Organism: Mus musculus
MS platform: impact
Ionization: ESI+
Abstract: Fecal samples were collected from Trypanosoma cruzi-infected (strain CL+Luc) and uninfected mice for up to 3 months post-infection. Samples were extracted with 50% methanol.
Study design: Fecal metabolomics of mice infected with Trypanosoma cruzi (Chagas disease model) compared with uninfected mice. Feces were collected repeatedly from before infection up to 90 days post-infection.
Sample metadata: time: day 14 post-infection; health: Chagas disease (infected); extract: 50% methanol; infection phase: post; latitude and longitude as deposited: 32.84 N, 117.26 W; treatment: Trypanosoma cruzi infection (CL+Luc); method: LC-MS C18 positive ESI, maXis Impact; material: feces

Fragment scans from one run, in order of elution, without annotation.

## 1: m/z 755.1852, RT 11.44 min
395.256 <4> / 409.271 <4> / 424.276 <6> / 453.297 <5> / 467.312 <4> / 482.318 <6> / 511.338 <4> / 706.154 <5> / 706.486 <5> / 755.186 <100>

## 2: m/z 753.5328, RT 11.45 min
117.095 <93> / 419.265 <65> / 453.297 <77> / 482.317 <77> / 505.339 <68> / 511.338 <82> / 679.465 <69> / 706.154 <100> / 706.486 <84> / 750.512 <95>

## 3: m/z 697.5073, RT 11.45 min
117.095 <88> / 175.138 <66> / 380.251 <62> / 389.254 <76> / 409.271 <69> / 438.293 <84> / 447.295 <100> / 467.312 <86> / 505.336 <64> / 563.378 <62>

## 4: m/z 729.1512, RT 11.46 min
706.154 <100> / 706.488 <100> / 706.822 <70> / 707.156 <38> / 707.492 <16> / 707.826 <6> / 725.498 <25> / 725.832 <28> / 726.169 <25> / 726.502 <11>

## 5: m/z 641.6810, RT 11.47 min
117.094 <5> / 438.288 <5> / 447.289 <5> / 467.310 <5> / 489.324 <4> / 496.333 <4> / 554.375 <4> / 563.379 <5> / 621.418 <4> / 641.680 <100>

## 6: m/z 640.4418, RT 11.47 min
133.088 <75> / 389.250 <64> / 409.269 <100> / 447.288 <66> / 467.310 <72> / 467.815 <62> / 496.329 <70> / 534.844 <60> / 563.373 <69> / 621.411 <57>

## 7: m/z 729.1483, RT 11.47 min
706.151 <91> / 706.487 <100> / 706.823 <71> / 707.153 <35> / 707.491 <13> / 725.498 <37> / 725.834 <46> / 726.167 <34> / 726.503 <17> / 726.835 <7>

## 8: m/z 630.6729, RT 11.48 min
117.095 <5> / 158.966 <5> / 226.956 <8> / 409.273 <4> / 438.293 <4> / 489.324 <6> / 496.330 <6> / 504.328 <4> / 525.861 <4> / 630.674 <100>

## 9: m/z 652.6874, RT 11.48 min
393.211 <5> / 438.290 <8> / 447.290 <7> / 460.304 <5> / 467.312 <6> / 496.334 <6> / 505.328 <9> / 556.360 <5> / 621.405 <5> / 652.687 <100>

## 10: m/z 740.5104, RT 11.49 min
117.095 <8> / 447.298 <5> / 460.302 <6> / 467.312 <6> / 505.333 <6> / 720.829 <7> / 721.164 <10> / 721.497 <6> / 737.502 <6> / 740.510 <100>

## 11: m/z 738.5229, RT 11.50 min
117.095 <44> / 175.137 <35> / 409.269 <24> / 460.301 <30> / 467.312 <26> / 721.159 <27> / 735.501 <88> / 735.839 <100> / 736.174 <53> / 736.501 <45>

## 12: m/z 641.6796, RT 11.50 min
175.137 <4> / 447.294 <6> / 496.329 <6> / 525.355 <4> / 525.850 <5> / 554.373 <6> / 583.893 <4> / 621.409 <5> / 639.402 <6> / 641.680 <100>

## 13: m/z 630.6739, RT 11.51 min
117.095 <4> / 158.968 <4> / 226.955 <9> / 409.272 <4> / 424.279 <3> / 438.286 <6> / 467.308 <6> / 554.374 <5> / 584.390 <4> / 630.673 <100>

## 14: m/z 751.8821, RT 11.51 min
117.095 <99> / 424.274 <100> / 438.290 <77> / 447.293 <89> / 453.294 <100> / 467.312 <72> / 482.318 <97> / 540.357 <72> / 709.473 <76> / 737.504 <74>

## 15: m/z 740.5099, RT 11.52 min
117.096 <5> / 409.271 <5> / 431.282 <5> / 438.291 <5> / 460.304 <5> / 467.311 <5> / 496.331 <5> / 518.345 <4> / 737.500 <6> / 740.510 <100>

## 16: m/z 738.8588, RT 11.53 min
117.095 <75> / 175.137 <75> / 431.283 <77> / 460.304 <80> / 467.311 <70> / 489.326 <67> / 496.331 <59> / 679.462 <62> / 735.501 <70> / 735.839 <100>

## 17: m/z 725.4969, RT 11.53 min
438.292 <9> / 447.296 <11> / 467.311 <10> / 706.152 <41> / 706.487 <42> / 706.824 <26> / 707.158 <14> / 721.831 <22> / 722.166 <13> / 725.499 <100>

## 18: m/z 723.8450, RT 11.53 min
438.290 <8> / 467.313 <8> / 706.152 <19> / 706.487 <22> / 706.824 <9> / 720.828 <87> / 721.163 <100> / 721.497 <69> / 721.832 <31> / 722.165 <13>

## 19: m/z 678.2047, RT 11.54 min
117.094 <6> / 133.090 <6> / 233.176 <5> / 431.283 <5> / 439.278 <5> / 496.329 <6> / 526.341 <6> / 569.382 <5> / 674.696 <7> / 678.206 <100>

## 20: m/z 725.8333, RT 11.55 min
409.271 <10> / 438.291 <11> / 447.295 <8> / 467.312 <8> / 505.335 <8> / 706.154 <24> / 706.487 <26> / 706.821 <16> / 707.154 <8> / 725.834 <100>

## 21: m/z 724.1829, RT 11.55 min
438.288 <13> / 467.312 <15> / 679.460 <13> / 706.152 <28> / 706.488 <24> / 706.822 <15> / 720.827 <69> / 721.161 <100> / 721.497 <64> / 721.831 <37>

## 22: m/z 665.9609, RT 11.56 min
117.095 <38> / 226.957 <40> / 467.308 <43> / 504.332 <32> / 663.444 <58> / 663.696 <84> / 663.944 <91> / 664.192 <44> / 664.441 <33> / 665.955 <100>

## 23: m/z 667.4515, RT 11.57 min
417.270 <6> / 446.285 <6> / 467.312 <8> / 475.308 <6> / 496.332 <8> / 526.348 <6> / 554.377 <8> / 562.369 <7> / 663.945 <7> / 667.448 <100>

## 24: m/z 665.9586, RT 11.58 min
175.138 <34> / 226.955 <40> / 410.260 <34> / 446.287 <41> / 583.394 <41> / 663.446 <66> / 663.691 <66> / 663.942 <82> / 664.200 <47> / 665.957 <100>

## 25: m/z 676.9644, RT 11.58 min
87.049 <61> / 133.090 <60> / 175.137 <68> / 409.273 <56> / 438.289 <100> / 475.311 <62> / 496.331 <64> / 674.949 <83> / 675.451 <80> / 676.965 <89>

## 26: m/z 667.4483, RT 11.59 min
226.957 <7> / 432.277 <7> / 438.295 <8> / 468.301 <7> / 496.334 <11> / 504.330 <10> / 540.354 <7> / 554.372 <7> / 620.415 <7> / 667.448 <100>

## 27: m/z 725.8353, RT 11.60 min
409.271 <8> / 438.292 <9> / 447.296 <6> / 467.312 <9> / 496.332 <7> / 505.338 <6> / 525.353 <6> / 679.461 <7> / 706.488 <6> / 725.835 <100>

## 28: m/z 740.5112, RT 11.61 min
402.262 <4> / 409.270 <4> / 431.284 <5> / 438.292 <4> / 447.297 <4> / 460.305 <5> / 467.311 <4> / 489.325 <5> / 737.503 <4> / 740.511 <100>

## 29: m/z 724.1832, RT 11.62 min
409.270 <84> / 438.290 <85> / 447.296 <99> / 467.312 <100> / 496.334 <80> / 505.336 <75> / 563.379 <65> / 621.420 <78> / 679.462 <76> / 721.164 <79>

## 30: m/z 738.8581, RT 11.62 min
117.096 <79> / 409.269 <78> / 431.283 <92> / 438.291 <83> / 447.296 <77> / 460.305 <80> / 467.311 <85> / 489.324 <100> / 496.333 <79> / 518.345 <82>
